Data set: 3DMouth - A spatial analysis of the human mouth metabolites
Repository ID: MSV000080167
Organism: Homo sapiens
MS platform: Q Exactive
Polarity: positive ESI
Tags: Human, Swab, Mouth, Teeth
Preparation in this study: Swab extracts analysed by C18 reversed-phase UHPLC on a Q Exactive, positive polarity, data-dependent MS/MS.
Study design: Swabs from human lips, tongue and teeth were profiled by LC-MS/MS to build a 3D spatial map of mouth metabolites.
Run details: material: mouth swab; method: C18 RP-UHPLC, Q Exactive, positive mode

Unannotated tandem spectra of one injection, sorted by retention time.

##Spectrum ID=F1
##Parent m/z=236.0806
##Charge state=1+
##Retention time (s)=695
        mz  Abundance
  111.0457          4
  155.0702         25
  159.0695          4
  163.0277         11
  169.9329         15
  173.0830          6
  183.9120         25
  185.9282          7
  193.1001          5
  201.9225         29
  203.9383         21
  213.9225        100
  214.0887          5
  214.9268          8
  219.9335         12
  231.9332         17
  236.0802         32

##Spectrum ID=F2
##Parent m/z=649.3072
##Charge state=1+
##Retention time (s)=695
        mz  Abundance
  111.0457         20
  155.0702        100
  156.0747          5
  173.0831         24
  217.1072         32
  261.1364          4
  318.8504          4
  448.2898          4
  499.1410          4
  611.7545          5

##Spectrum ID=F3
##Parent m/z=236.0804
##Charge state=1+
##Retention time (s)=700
        mz  Abundance
   84.9609          4
  111.0458          4
  155.0701         25
  163.0280         10
  169.9327         17
  173.0830          5
  183.9121         23
  185.9307          6
  193.1000          6
  201.9225         30
  203.9380         22
  213.9225        100
  214.0890          8
  214.9258          8
  219.9332         10
  231.9332         20
  236.0803         29

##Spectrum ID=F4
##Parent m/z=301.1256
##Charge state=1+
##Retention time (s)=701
        mz  Abundance
   84.9608          7
  122.8926          3
  154.1575          3
  202.0571          4
  206.8896          3
  213.9096          4
  224.9010          4
  251.8854         22
  254.8516          7
  267.8992          5
  269.8542          3
  272.8627          4
  274.9048          4
  277.8678          5
  278.9050          3
  279.8693          6
  290.8694          4
  301.1252        100

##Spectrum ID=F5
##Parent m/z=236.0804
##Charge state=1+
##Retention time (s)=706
        mz  Abundance
   84.9609          5
  111.0457          5
  155.0701         22
  163.0277         10
  169.9330         16
  173.0831          5
  183.9121         24
  185.9303          5
  201.9225         25
  203.9383         21
  213.9225        100
  214.0890          8
  214.9264          9
  219.9331         10
  231.9332         18
  236.0803         27

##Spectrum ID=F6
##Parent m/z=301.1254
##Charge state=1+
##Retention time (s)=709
        mz  Abundance
   84.9611          2
  179.0771          2
  213.9082          2
  251.8890         11
  254.8518          4
  277.8679          4
  301.1252        100

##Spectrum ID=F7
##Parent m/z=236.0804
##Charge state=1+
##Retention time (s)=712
        mz  Abundance
  111.0457          4
  155.0703         25
  163.0276         12
  169.9328         15
  173.0832          6
  183.9121         23
  185.9307          5
  193.0998          4
  201.9227         22
  203.9384         17
  213.9225        100
  214.0856          7
  214.9227          7
  219.9334         10
  231.9331         15
  236.0803         28

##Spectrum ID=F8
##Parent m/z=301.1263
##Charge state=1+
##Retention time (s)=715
        mz  Abundance
   84.9610          4
  205.9900          2
  208.2648          3
  224.9005          3
  251.8879          6
  256.8511          3
  301.1255        100

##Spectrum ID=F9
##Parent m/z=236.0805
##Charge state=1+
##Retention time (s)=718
        mz  Abundance
   84.9609          6
  155.0701         27
  163.0278         13
  169.9350         17
  173.0834          7
  183.9120         24
  185.9279          7
  193.1002          5
  201.9226         28
  203.9383         21
  213.9224        100
  214.0853          8
  214.9229          9
  219.9333         13
  231.9329         20
  236.0800         26
